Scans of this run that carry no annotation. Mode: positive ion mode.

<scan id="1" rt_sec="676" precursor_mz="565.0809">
<MZ>116.9681 195.0354 268.9482 310.9962 329.0067 353.0460 371.0549 565.0824</MZ>
<relInt>4.6 29.6 3.8 6.0 17.9 3.8 100.0 10.0</relInt>
</scan>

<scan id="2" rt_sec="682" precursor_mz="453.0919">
<MZ>217.0180 259.0647 453.0921</MZ>
<relInt>33.9 100.0 26.3</relInt>
</scan>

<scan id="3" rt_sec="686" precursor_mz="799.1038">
<MZ>217.0176 393.0359 411.0453 587.0585 605.0754 781.0810 799.1021</MZ>
<relInt>51.3 2.6 100.0 6.2 30.2 2.1 15.2</relInt>
</scan>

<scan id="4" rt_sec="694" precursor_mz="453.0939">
<MZ>217.0181 259.0647 453.0930</MZ>
<relInt>27.8 100.0 24.7</relInt>
</scan>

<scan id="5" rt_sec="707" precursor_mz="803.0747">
<MZ>217.0173 377.0602 393.0357 609.0458 803.0692</MZ>
<relInt>2.9 2.4 100.0 42.3 33.2</relInt>
</scan>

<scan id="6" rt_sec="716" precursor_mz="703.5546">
<MZ>184.0727 247.1299 317.2093 335.2194 509.2995 563.4464 585.4625 614.4663 615.4747 632.4848 685.5533 686.5600 701.3287 703.5642</MZ>
<relInt>11.1 1.5 1.9 4.7 2.1 1.7 1.2 2.5 10.3 1.0 10.5 2.1 0.5 100.0</relInt>
</scan>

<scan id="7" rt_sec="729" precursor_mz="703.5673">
<MZ>184.0732 195.0997 247.1304 317.2118 319.2253 335.2187 509.2972 563.4407 614.4659 615.4738 632.4813 685.5522 686.5608 703.5654</MZ>
<relInt>7.2 0.6 1.7 2.5 0.9 4.3 1.1 2.2 1.6 12.2 2.1 10.3 2.7 100.0</relInt>
</scan>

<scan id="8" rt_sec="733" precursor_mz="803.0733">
<MZ>217.0166 393.0356 609.0452 803.0745</MZ>
<relInt>3.2 100.0 40.6 36.6</relInt>
</scan>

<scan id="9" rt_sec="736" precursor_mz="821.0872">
<MZ>217.0174 238.9996 348.8752 353.0417 393.0360 411.0465 433.0272 450.9763 540.8860 549.4876 575.4977 584.9482 609.0457 626.9946 627.0505 627.0876 743.6100 803.0696 821.0778</MZ>
<relInt>10.7 52.5 2.8 3.5 76.3 2.4 85.0 12.0 8.1 3.7 2.4 6.6 84.8 100.0 47.6 4.2 2.3 61.9 31.1</relInt>
</scan>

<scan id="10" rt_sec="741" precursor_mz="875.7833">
<MZ>295.0675 296.9892 323.0963 547.3452 575.5023 576.5042 577.5167 578.5201 601.5160 602.5217 603.5350 604.5372 785.6137 799.6326 815.6590 815.6909 817.6426 827.6586 840.7558 857.7058 858.7661 873.0076 873.0222 875.7897</MZ>
<relInt>3.0 0.5 0.7 2.7 9.6 20.2 9.3 15.0 9.0 18.0 0.8 2.1 1.4 8.1 9.6 1.0 0.8 2.1 1.4 13.8 5.5 1.0 0.6 100.0</relInt>
</scan>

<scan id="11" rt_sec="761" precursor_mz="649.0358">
<MZ>239.0001 352.8687 454.9731 455.0109 630.9932 649.0368</MZ>
<relInt>25.0 4.2 9.4 100.0 25.7 16.7</relInt>
</scan>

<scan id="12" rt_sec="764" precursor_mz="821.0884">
<MZ>217.0181 238.9999 348.8713 353.0473 393.0359 411.0495 433.0275 450.9783 540.8862 584.9476 609.0459 626.9959 627.0538 803.0690</MZ>
<relInt>10.5 59.7 2.2 2.2 84.1 2.7 91.7 11.9 5.6 4.6 100.0 97.6 58.2 80.5</relInt>
</scan>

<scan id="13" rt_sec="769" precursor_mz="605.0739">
<MZ>217.0178 411.0450 479.0297 587.0511 605.0703</MZ>
<relInt>100.0 90.2 2.2 6.3 11.8</relInt>
</scan>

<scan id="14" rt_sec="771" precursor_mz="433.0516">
<MZ>217.0185 238.2487 238.9997 239.0896 345.0576</MZ>
<relInt>12.6 2.2 100.0 2.1 2.1</relInt>
</scan>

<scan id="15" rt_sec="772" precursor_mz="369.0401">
<MZ>116.9675 128.9638 130.9879 132.9584 134.9790 152.9881 156.9981 157.0256 175.0108 182.8409 193.0218 195.0375 202.9978 216.1119 224.8838 259.0634 266.9372 272.9770 292.9884 308.9831 326.9919 369.0418</MZ>
<relInt>21.3 11.2 2.2 5.5 3.9 1.2 17.1 1.2 3.8 3.9 46.3 22.1 5.5 5.6 14.4 1.5 4.7 1.6 3.3 9.7 26.0 100.0</relInt>
</scan>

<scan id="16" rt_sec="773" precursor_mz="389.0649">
<MZ>116.9689 134.9789 152.9887 195.0363 371.0541 389.0646</MZ>
<relInt>32.3 5.2 2.9 100.0 16.1 5.8</relInt>
</scan>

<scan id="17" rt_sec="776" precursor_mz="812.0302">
<MZ>441.9884 515.9024 533.9079 575.9651 618.0016</MZ>
<relInt>11.2 6.0 2.2 2.9 100.0</relInt>
</scan>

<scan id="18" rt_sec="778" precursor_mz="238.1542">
<MZ>84.0811 85.0373 88.9351 112.0497 112.0621 114.9542 116.9688 116.9891 117.9729 134.9768 135.9797 136.9240 137.0349 151.0820 152.1241 152.9865 154.0626 154.0951 177.9465 179.0882 195.0378 196.0388 196.1088 196.1425 196.9753 221.1509</MZ>
<relInt>20.7 3.3 7.8 9.4 2.5 8.9 100.0 2.6 60.5 8.3 13.8 20.1 11.1 4.4 4.4 4.4 5.9 13.2 3.2 4.8 36.4 86.3 10.8 29.9 13.3 10.6</relInt>
</scan>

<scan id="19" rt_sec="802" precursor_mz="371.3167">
<MZ>116.9683 118.9855 134.9790 184.8543 195.0356 268.9495 295.0022 310.9962 329.0069 353.0436 371.3166</MZ>
<relInt>52.4 2.1 4.8 6.2 100.0 11.3 3.0 14.3 38.7 8.6 2.4</relInt>
</scan>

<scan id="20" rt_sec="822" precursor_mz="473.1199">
<MZ>116.9667 195.0341 237.0858 279.0940 390.9716</MZ>
<relInt>12.6 100.0 8.4 71.5 18.5</relInt>
</scan>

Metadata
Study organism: Homo sapiens/Rattus norvegicus
Sample: method: QTOF positive mode
Dataset: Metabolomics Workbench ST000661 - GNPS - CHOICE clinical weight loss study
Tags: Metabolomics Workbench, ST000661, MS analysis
